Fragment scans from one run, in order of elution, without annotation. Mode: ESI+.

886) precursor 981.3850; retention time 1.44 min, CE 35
98.962 55; 238.217 87; 381.697 87; 755.292 89; 784.607 93; 798.922 91; 975.496 100

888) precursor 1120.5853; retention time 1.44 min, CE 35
160.046 76; 197.124 77; 285.230 88; 286.834 88; 296.211 82; 367.719 80; 539.544 84; 632.974 100; 884.832 97; 1085.495 94

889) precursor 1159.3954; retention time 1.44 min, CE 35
107.058 32; 115.116 35; 118.029 45; 124.977 39; 146.109 50; 171.076 100; 416.162 67; 716.251 61; 760.342 62; 903.075 68

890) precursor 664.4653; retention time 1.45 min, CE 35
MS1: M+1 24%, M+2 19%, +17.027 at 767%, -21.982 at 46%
89.060 19; 133.086 16; 227.201 7; 277.216 9; 303.831 8; 496.270 12; 552.331 8; 608.394 11; 647.438 15; 664.469 100

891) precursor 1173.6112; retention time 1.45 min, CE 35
109.025 54; 134.894 57; 152.938 61; 156.859 76; 213.042 76; 248.772 83; 390.316 87; 434.110 94; 1169.967 100

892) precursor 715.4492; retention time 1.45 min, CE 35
89.060 100; 91.994 34; 133.087 69; 200.039 37; 334.666 38; 381.765 34

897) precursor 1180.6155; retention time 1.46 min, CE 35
171.076 100; 235.296 66; 311.260 64; 366.859 69; 490.144 68; 529.207 64; 646.980 70; 829.399 78; 1002.537 79; 1057.202 68

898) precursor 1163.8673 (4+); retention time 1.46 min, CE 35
173.461 100; 299.125 14; 416.539 16; 437.334 15; 632.542 15; 972.959 16; 1077.562 15; 1435.141 18; 1510.776 19; 1780.870 15

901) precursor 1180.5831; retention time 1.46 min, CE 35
127.087 45; 143.082 77; 171.077 100; 242.150 68; 361.897 54; 1164.465 74

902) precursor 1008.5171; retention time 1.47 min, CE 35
133.086 100; 148.902 40; 171.076 40; 177.112 59; 287.817 44; 471.814 47; 489.566 50; 805.294 53; 919.967 61; 995.500 58

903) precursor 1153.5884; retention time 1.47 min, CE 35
155.880 47; 171.076 100; 194.205 52; 233.180 57; 401.296 55; 412.428 57; 424.319 62; 468.668 65; 633.308 64; 1104.122 67

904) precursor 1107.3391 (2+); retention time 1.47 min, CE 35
173.460 100; 181.776 11; 340.995 15; 720.089 12; 997.888 16; 1051.686 15; 1101.224 18

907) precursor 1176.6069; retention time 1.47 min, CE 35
171.077 78; 292.019 59; 396.409 62; 482.284 59; 503.005 64; 681.199 68; 683.714 68; 918.697 63; 936.811 66; 1176.623 100

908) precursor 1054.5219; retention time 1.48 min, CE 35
133.086 91; 150.131 77; 169.202 85; 179.140 85; 328.172 94; 438.196 86; 457.808 99; 594.662 96; 852.648 98; 1040.261 100

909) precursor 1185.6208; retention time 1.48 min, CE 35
155.082 75; 171.076 84; 331.273 61; 332.232 65; 358.420 69; 419.247 62; 501.080 67; 560.743 76; 595.300 67; 1181.389 100

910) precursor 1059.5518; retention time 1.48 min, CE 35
139.112 60; 148.859 69; 217.014 64; 230.220 88; 602.175 82; 609.682 85; 830.176 93; 854.766 83; 1036.523 87; 1043.545 100

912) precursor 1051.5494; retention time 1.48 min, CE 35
127.087 43; 171.077 51; 179.826 52; 218.036 56; 242.113 56; 422.169 57; 496.551 69; 568.301 55; 986.613 66; 1051.560 100

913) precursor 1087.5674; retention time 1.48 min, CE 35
171.077 54; 209.242 23; 324.255 28; 426.248 39; 431.716 27; 566.685 29; 608.934 30; 1087.553 100

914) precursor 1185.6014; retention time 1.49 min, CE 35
171.076 38; 189.087 36; 231.856 38; 242.149 44; 279.023 38; 341.262 37; 345.788 38; 666.324 39; 815.000 39; 1185.591 100

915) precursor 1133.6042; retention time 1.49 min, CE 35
120.081 64; 171.076 100; 199.959 65; 206.820 78; 301.121 78; 301.790 76; 370.988 80; 464.383 88; 497.391 79; 945.895 81

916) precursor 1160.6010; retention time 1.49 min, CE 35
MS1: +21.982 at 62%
108.902 34; 113.860 33; 135.848 45; 143.082 59; 171.077 100; 201.912 48; 202.860 43; 434.202 51; 714.620 59; 997.867 61

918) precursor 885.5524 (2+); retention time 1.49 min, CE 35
173.455 97; 173.465 100; 175.096 43; 177.113 60; 679.284 40; 758.956 43; 802.487 38; 873.338 36; 963.631 44; 1765.574 47

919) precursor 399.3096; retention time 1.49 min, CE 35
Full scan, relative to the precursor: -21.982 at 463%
71.037 3; 108.877 3; 140.181 3; 180.956 4; 201.924 4; 228.879 3; 399.309 100

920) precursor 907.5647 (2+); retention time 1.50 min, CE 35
173.460 100; 173.866 12; 177.112 12; 221.139 14; 232.552 12; 244.430 13; 259.836 14; 313.000 16; 410.028 14; 617.855 15

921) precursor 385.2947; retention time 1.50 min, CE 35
183.813 7; 205.210 7; 275.019 8; 385.294 100

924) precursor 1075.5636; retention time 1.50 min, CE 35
171.076 100; 333.819 57; 374.283 58; 389.797 56; 397.044 55; 630.025 53; 780.180 57; 916.029 53; 926.947 64; 1073.612 74

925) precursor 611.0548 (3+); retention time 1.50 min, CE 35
173.454 18; 173.463 100; 177.113 47; 199.125 21; 221.139 29; 229.653 12; 243.152 13; 283.176 13; 309.192 12; 355.232 14

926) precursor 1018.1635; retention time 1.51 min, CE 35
127.087 96; 129.103 76; 143.082 92; 155.082 87; 171.077 100; 295.275 75; 319.899 65; 592.394 96; 635.829 69; 884.754 79

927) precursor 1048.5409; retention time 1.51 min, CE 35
127.087 62; 169.133 51; 171.077 100; 208.853 49; 221.224 59; 260.137 65; 280.286 60; 379.097 54; 533.923 58; 625.183 53

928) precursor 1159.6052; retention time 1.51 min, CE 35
154.902 70; 156.030 69; 171.077 100; 192.086 81; 352.674 79; 465.844 75; 484.259 74; 613.624 75; 883.935 90; 1064.656 85

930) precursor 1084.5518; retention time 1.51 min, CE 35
155.082 32; 171.077 55; 214.119 31; 218.933 38; 275.297 27; 634.104 27; 795.457 30; 849.622 31; 1022.525 41; 1084.541 100

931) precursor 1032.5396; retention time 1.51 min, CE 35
171.076 28; 240.088 24; 297.261 24; 454.232 26; 546.782 26; 576.705 28; 913.791 31; 966.011 24; 999.836 27; 1032.544 100

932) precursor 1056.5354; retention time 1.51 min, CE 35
127.087 20; 189.197 19; 190.193 20; 213.068 20; 264.264 20; 284.163 20; 304.946 20; 902.999 22; 937.966 23; 1056.539 100

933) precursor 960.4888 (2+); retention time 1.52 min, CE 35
171.077 19; 173.455 75; 173.465 100; 599.235 10; 836.089 10; 960.482 64; 975.209 11; 1052.073 10; 1226.964 10; 1525.506 12

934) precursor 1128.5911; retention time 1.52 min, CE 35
143.081 77; 155.082 73; 171.077 100; 226.120 93; 369.793 92; 628.597 83; 632.994 91; 976.085 69; 1057.231 79; 1120.049 75

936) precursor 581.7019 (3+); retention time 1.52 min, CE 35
173.461 100; 177.112 31; 199.125 11; 221.139 13; 309.190 7; 353.218 9; 484.696 7; 922.392 7; 960.580 8; 1124.916 9

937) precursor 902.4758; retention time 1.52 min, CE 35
99.109 22; 127.087 45; 133.086 72; 155.082 54; 171.076 57; 177.112 64; 675.330 36; 820.981 40; 859.178 37; 902.483 100

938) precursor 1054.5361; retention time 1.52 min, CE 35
120.081 16; 155.082 23; 171.077 18; 242.114 27; 242.150 14; 252.714 14; 423.678 13; 426.248 19; 688.482 15; 1054.528 100

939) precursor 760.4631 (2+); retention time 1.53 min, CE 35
133.086 100; 173.458 92; 173.467 21; 177.112 40; 241.216 19; 283.175 22; 327.202 23; 371.229 12; 375.202 13; 547.333 28

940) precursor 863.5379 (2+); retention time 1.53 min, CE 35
147.341 35; 147.350 41; 147.359 69; 147.379 30; 147.389 30; 173.456 100; 173.466 70; 177.113 46; 221.139 37; 847.595 29

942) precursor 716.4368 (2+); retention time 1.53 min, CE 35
133.086 100; 173.463 49; 177.112 29; 239.149 13; 283.176 17; 327.201 15; 375.203 15; 459.279 14; 503.307 21; 547.334 11

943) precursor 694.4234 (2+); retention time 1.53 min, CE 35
131.070 10; 133.086 100; 173.462 39; 177.112 28; 239.149 18; 283.175 19; 287.149 12; 327.202 17; 371.229 11; 375.203 12

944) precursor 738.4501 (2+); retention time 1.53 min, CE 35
133.086 100; 173.455 16; 173.464 32; 177.113 32; 239.149 13; 283.176 16; 327.202 18; 371.229 15; 375.203 12; 721.423 12

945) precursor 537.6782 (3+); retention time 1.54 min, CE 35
173.455 36; 173.464 69; 177.112 100; 199.126 48; 221.139 60; 243.151 31; 265.166 16; 283.176 22; 353.218 16; 767.468 17

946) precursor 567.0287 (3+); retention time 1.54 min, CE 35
147.356 37; 147.366 20; 173.462 81; 177.112 100; 199.126 21; 221.139 58; 243.152 21; 251.665 19; 283.175 19; 723.437 19

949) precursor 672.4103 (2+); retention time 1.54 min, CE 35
133.086 100; 173.460 29; 177.112 30; 239.149 13; 241.217 12; 283.176 19; 327.202 12; 375.203 11; 415.255 11; 459.282 34

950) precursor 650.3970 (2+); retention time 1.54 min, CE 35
133.086 100; 173.458 33; 177.113 30; 195.123 13; 239.149 23; 283.176 23; 287.149 14; 327.202 16; 371.230 14; 633.370 15

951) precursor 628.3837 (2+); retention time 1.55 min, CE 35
133.086 100; 173.457 21; 177.112 32; 239.149 20; 283.176 17; 327.202 14; 331.176 11; 371.229 13; 415.255 32; 611.357 14

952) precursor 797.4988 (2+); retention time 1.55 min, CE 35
133.086 100; 147.361 25; 155.082 17; 173.459 62; 173.468 15; 177.112 49; 199.125 27; 221.139 26; 788.985 22; 1268.777 16

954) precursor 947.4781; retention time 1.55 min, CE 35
127.087 29; 155.081 25; 171.077 17; 244.978 18; 295.782 18; 350.700 17; 454.305 18; 844.219 20; 909.489 23; 947.479 100

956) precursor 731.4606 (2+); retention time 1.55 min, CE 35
133.086 73; 173.462 100; 177.112 28; 198.698 9; 199.125 16; 221.139 10; 353.219 9; 547.333 10; 667.842 10; 881.384 9

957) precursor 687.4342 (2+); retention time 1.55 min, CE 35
133.086 100; 173.461 84; 177.113 34; 178.116 10; 199.126 12; 221.139 26; 309.191 11; 353.219 12; 503.307 15; 671.493 10

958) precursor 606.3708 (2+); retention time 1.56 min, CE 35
133.086 100; 173.457 65; 173.467 20; 177.112 37; 239.149 30; 283.176 24; 287.150 23; 331.176 15; 415.257 15; 589.344 22

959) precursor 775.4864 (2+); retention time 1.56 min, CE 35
133.086 94; 147.345 21; 147.355 44; 147.365 24; 147.375 27; 173.458 100; 173.467 19; 177.112 52; 221.139 26; 854.822 19

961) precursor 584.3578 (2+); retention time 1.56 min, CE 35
133.086 100; 173.459 39; 177.112 29; 195.123 15; 239.149 15; 241.217 13; 283.176 14; 287.150 12; 371.229 37; 567.410 12

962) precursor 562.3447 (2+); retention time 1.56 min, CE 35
111.044 15; 133.086 100; 173.462 61; 177.112 23; 195.123 28; 239.149 19; 243.123 16; 287.150 19; 327.201 19; 545.318 28

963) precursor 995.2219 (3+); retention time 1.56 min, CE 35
173.462 37; 233.165 6; 426.247 56; 427.250 13; 441.250 6; 469.246 5; 995.218 100; 1279.206 6; 1279.705 28; 1280.207 15

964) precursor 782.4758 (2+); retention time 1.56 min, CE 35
133.086 46; 155.082 10; 173.458 100; 177.112 16; 212.140 10; 221.140 6; 268.130 8; 283.177 8; 371.230 8; 605.163 7

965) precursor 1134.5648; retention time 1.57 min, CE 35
127.087 69; 155.082 79; 192.072 68; 205.151 79; 361.085 70; 370.788 73; 373.322 75; 501.860 100; 607.974 77; 789.039 84

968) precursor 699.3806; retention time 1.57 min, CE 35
86.061 49; 86.097 66; 89.060 81; 127.088 67; 128.072 52; 129.103 50; 133.087 45; 155.083 72; 341.185 58; 699.371 100

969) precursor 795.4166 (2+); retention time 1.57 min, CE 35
169.134 32; 173.456 61; 173.466 49; 226.119 22; 590.343 21; 696.857 36; 697.358 44; 697.857 20; 795.417 100; 1393.714 18

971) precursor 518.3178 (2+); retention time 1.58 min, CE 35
133.086 100; 147.356 18; 169.134 16; 173.458 37; 177.112 18; 195.123 20; 243.123 23; 283.176 17; 501.293 28; 781.437 17

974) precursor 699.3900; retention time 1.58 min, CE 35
86.061 52; 89.060 60; 120.082 55; 127.088 100; 128.072 95; 129.103 71; 155.083 70; 169.135 62; 171.078 57; 341.186 64

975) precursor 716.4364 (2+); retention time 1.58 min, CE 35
133.086 100; 173.462 91; 177.112 51; 221.139 15; 283.176 16; 375.202 13; 415.255 12; 463.256 12; 503.307 13; 699.411 13

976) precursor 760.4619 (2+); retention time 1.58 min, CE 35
133.086 61; 155.082 10; 173.461 100; 177.113 26; 184.074 10; 241.217 13; 283.176 12; 327.203 11; 371.229 14; 547.333 23

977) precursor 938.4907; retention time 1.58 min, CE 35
127.087 14; 129.102 10; 155.082 10; 169.134 12; 171.077 9; 226.119 10; 266.114 9; 268.130 9; 855.480 8; 938.497 100

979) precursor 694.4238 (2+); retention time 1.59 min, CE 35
131.070 6; 133.086 61; 173.462 21; 177.112 23; 221.139 7; 283.175 6; 635.387 6; 679.412 100; 696.369 14; 696.439 73

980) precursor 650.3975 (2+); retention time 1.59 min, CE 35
133.086 65; 173.461 13; 175.097 6; 177.112 27; 221.138 7; 265.164 5; 283.175 6; 591.360 5; 635.386 100; 652.413 60

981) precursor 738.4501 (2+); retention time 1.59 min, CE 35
133.086 100; 155.082 16; 173.456 49; 173.466 42; 177.112 34; 283.176 18; 287.150 11; 327.202 21; 375.202 20; 721.415 55

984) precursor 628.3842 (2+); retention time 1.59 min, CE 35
133.086 100; 173.463 46; 177.112 32; 195.123 15; 239.149 17; 283.175 13; 287.149 13; 327.202 17; 415.255 20; 419.228 14

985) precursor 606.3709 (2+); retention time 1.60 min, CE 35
133.086 60; 173.460 9; 177.112 23; 221.139 8; 309.192 5; 353.218 5; 503.307 4; 547.333 7; 591.359 100; 608.386 40

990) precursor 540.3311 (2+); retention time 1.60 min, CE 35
133.086 100; 173.457 48; 173.466 20; 177.112 33; 239.149 17; 241.217 29; 283.176 20; 327.202 59; 523.385 17; 523.423 14

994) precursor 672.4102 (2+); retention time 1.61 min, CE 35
133.086 100; 173.453 15; 173.463 81; 177.112 41; 221.140 14; 239.149 17; 241.217 20; 283.176 18; 327.202 21; 459.281 31

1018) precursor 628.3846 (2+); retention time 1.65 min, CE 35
133.086 100; 173.455 33; 173.465 36; 177.112 33; 195.123 14; 241.144 19; 241.217 13; 243.123 10; 284.125 17; 415.256 18

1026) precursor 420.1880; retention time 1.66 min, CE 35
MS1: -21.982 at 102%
70.065 3; 71.086 2; 149.023 2; 264.133 2; 278.111 3; 307.140 2; 321.125 3; 374.181 2; 402.176 2; 420.189 100

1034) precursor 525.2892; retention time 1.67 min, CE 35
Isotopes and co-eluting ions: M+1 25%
70.065 2; 75.937 1; 95.021 1; 128.071 1; 372.997 1; 525.290 100

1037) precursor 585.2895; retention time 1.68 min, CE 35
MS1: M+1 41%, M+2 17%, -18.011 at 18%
86.097 3; 89.060 5; 127.087 3; 128.071 2; 133.086 4; 155.082 2; 519.440 2; 527.159 2; 537.323 2; 585.289 100

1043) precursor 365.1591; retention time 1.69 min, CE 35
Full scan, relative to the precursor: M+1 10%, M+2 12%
70.065 5; 98.060 4; 120.081 2; 126.055 2; 222.811 1; 223.872 2; 239.103 2; 268.314 1; 294.886 2; 365.160 100

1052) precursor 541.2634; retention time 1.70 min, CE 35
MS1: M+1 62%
86.060 2; 86.097 3; 89.060 4; 129.103 3; 130.098 2; 133.086 2; 155.082 2; 219.754 1; 242.150 2; 541.265 100

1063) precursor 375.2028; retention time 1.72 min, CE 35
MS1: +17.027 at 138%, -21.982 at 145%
70.065 11; 72.081 9; 80.087 5; 113.067 5; 129.103 10; 247.865 6; 375.203 100

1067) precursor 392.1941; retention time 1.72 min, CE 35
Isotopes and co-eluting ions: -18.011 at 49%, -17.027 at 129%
70.065 16; 89.060 7; 120.081 7; 134.867 6; 160.133 14; 259.170 10; 293.159 8; 371.666 7; 374.182 7; 392.194 100

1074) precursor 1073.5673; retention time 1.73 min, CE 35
113.050 3; 115.839 3; 168.166 4; 195.773 4; 246.118 4; 251.141 4; 352.432 4; 431.393 4; 1028.932 5; 1073.565 100

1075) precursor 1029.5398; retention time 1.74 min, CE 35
151.185 2; 209.012 3; 241.844 3; 257.047 3; 268.969 3; 368.924 3; 697.536 4; 724.902 4; 1027.681 3; 1029.538 100

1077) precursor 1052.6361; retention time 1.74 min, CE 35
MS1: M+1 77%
105.070 100; 115.857 28; 121.065 44; 133.086 61; 264.926 28; 270.972 32; 287.738 30; 571.978 35; 695.998 35; 773.971 35

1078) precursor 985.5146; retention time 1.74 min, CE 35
191.147 2; 313.948 2; 484.769 2; 604.297 2; 628.790 2; 738.238 2; 790.425 2; 866.010 2; 894.672 3; 985.515 100

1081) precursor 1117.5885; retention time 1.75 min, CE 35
141.119 5; 144.921 4; 157.026 5; 167.797 5; 197.045 5; 277.115 5; 326.863 6; 423.008 6; 559.335 7; 1117.593 100

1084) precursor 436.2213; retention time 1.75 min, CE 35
68.879 10; 70.065 37; 89.946 10; 102.102 11; 127.086 15; 279.114 13; 286.317 11; 375.110 10; 376.169 18; 436.222 100

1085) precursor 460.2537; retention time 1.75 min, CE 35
70.065 59; 87.044 19; 89.060 49; 128.071 43; 129.102 30; 133.086 30; 200.140 29; 319.173 18; 415.255 21; 460.256 100

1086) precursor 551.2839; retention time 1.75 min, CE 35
78.007 25; 86.096 28; 89.060 43; 99.983 26; 128.071 57; 129.102 41; 253.118 25; 310.141 27; 470.677 26; 551.289 100

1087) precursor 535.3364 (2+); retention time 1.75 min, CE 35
105.070 100; 121.065 39; 133.086 43; 147.355 11; 173.458 20; 177.112 16; 221.139 10; 225.128 9; 269.154 10; 948.575 32

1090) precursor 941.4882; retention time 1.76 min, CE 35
160.166 2; 183.945 2; 191.217 2; 288.971 2; 370.758 2; 372.005 2; 401.678 2; 713.014 2; 789.349 2; 941.488 100

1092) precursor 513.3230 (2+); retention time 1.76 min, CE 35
105.070 100; 121.065 29; 133.086 43; 173.463 15; 177.112 18; 269.153 14; 327.202 14; 328.206 14; 496.394 14; 904.548 38

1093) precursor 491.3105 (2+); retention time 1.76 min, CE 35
105.070 100; 121.065 33; 133.086 32; 147.080 7; 165.091 8; 173.457 12; 177.112 16; 269.154 8; 843.496 9; 860.521 26

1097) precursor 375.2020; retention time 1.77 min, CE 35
70.065 12; 72.081 10; 116.153 8; 120.081 9; 129.103 18; 150.041 8; 300.164 9; 306.108 10; 342.107 8; 375.203 100

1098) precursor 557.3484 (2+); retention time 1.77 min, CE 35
105.070 100; 121.065 44; 133.086 86; 173.455 35; 173.464 78; 177.113 28; 371.229 15; 372.232 27; 540.419 14; 992.600 21

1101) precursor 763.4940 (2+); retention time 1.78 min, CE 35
133.086 18; 137.060 3; 173.455 4; 173.464 9; 177.112 6; 227.201 100; 228.204 7; 239.149 3; 463.256 3; 1282.757 3

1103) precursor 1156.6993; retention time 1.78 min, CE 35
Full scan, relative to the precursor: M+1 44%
133.086 100; 147.080 50; 177.112 34; 225.128 88; 303.288 33; 308.672 32; 467.049 33; 470.023 35; 532.278 34; 1156.702 51

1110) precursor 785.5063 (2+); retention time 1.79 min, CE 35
133.086 17; 173.456 8; 173.466 6; 177.112 7; 221.139 3; 227.201 100; 228.204 6; 283.176 3; 1309.758 3; 1326.791 4

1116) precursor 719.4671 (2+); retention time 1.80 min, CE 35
133.086 18; 173.463 30; 177.113 4; 227.201 100; 228.204 7; 331.176 4; 375.202 3; 419.231 4; 909.407 3; 1177.689 8

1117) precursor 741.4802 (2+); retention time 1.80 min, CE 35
133.086 17; 173.455 8; 173.464 23; 177.112 5; 227.201 100; 228.204 7; 239.149 3; 243.123 4; 283.176 3; 419.229 4

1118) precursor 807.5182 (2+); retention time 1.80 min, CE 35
147.350 4; 147.359 8; 147.369 5; 173.456 10; 173.466 8; 177.112 4; 227.201 100; 228.204 13; 1002.162 3; 1354.797 4

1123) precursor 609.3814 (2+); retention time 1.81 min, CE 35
121.065 16; 133.086 59; 147.081 18; 147.359 14; 173.459 33; 177.112 30; 225.128 38; 227.201 100; 1096.664 81; 1097.662 16

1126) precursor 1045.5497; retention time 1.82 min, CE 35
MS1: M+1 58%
185.977 4; 211.194 4; 265.876 4; 380.376 4; 489.843 5; 646.642 5; 795.595 5; 1045.549 100

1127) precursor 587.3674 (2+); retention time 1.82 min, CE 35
121.065 17; 133.086 46; 147.081 17; 173.461 50; 177.112 18; 225.128 33; 227.201 61; 948.572 17; 1052.636 100; 1053.642 17

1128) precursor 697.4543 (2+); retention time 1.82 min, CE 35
133.086 17; 173.455 5; 173.465 7; 177.113 6; 227.201 100; 228.204 7; 239.149 3; 287.150 3; 1133.653 4; 1150.684 4

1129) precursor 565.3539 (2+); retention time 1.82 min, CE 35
121.065 18; 133.086 41; 177.112 19; 225.128 38; 227.201 22; 373.217 17; 904.549 18; 991.584 23; 1008.611 100; 1009.615 20

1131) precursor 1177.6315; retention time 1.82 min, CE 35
156.936 7; 174.049 8; 350.688 9; 449.178 9; 593.110 10; 923.078 10; 952.507 9; 989.330 9; 1105.320 9; 1177.628 100

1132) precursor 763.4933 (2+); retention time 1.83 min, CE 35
133.086 14; 173.458 16; 177.112 6; 227.201 100; 228.205 5; 283.176 3; 331.176 4; 375.201 2; 1265.740 3; 1282.760 4

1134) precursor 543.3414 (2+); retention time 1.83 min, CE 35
105.070 100; 121.065 6; 133.086 15; 147.081 7; 173.455 8; 173.464 11; 225.128 9; 947.558 7; 964.584 38; 965.586 10

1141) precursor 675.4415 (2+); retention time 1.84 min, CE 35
133.086 15; 147.360 4; 173.458 7; 177.112 6; 227.201 100; 228.204 5; 331.176 4; 1089.630 9; 1106.656 5; 1228.748 5

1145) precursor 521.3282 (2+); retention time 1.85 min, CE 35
105.070 100; 121.065 6; 133.086 13; 147.081 7; 173.463 17; 177.112 7; 225.128 8; 903.532 9; 920.558 32; 921.560 6

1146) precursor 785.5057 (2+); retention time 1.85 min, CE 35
133.086 13; 173.454 5; 173.463 22; 177.112 4; 227.201 100; 228.204 3; 688.524 9; 696.594 2; 768.461 3; 1326.787 4

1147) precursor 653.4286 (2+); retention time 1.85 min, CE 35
133.086 18; 147.355 8; 147.365 4; 173.459 16; 225.128 5; 227.201 100; 228.205 5; 331.177 5; 1045.604 6; 1184.717 7

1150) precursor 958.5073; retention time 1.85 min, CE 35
111.910 6; 123.932 6; 142.947 8; 275.791 10; 416.290 8; 550.060 9; 625.618 9; 872.716 11; 905.360 10; 958.501 100

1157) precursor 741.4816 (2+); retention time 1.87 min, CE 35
133.086 17; 173.463 8; 177.113 4; 227.201 100; 228.204 5; 283.176 3; 375.204 3; 644.497 7; 1221.706 5; 1238.735 5

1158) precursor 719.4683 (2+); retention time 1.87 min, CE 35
133.086 13; 177.113 5; 227.201 100; 228.204 5; 283.176 3; 331.176 3; 375.203 3; 419.229 3; 1177.681 5; 1194.710 5

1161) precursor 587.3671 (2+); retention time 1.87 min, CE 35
133.086 32; 173.455 27; 173.465 35; 177.112 21; 225.128 13; 227.201 100; 269.155 10; 1035.612 9; 1052.637 55; 1053.639 12

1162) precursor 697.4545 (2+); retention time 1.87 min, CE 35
133.086 12; 173.457 7; 177.112 5; 227.201 100; 228.205 5; 287.150 3; 331.176 4; 600.472 3; 1133.656 5; 1150.680 4

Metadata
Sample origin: Homo sapiens
Mass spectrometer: Obitrap ID-X Tribrid
Study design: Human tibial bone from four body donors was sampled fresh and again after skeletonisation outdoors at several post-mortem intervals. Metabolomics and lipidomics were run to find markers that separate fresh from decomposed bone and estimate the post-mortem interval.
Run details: time: 2-10 days (fresh, pre-placement); clinical group: deceased body donor; material: tibial bone; method: reversed-phase C18, positive ESI, lipidomics; decomposition stage: Fresh
Dataset: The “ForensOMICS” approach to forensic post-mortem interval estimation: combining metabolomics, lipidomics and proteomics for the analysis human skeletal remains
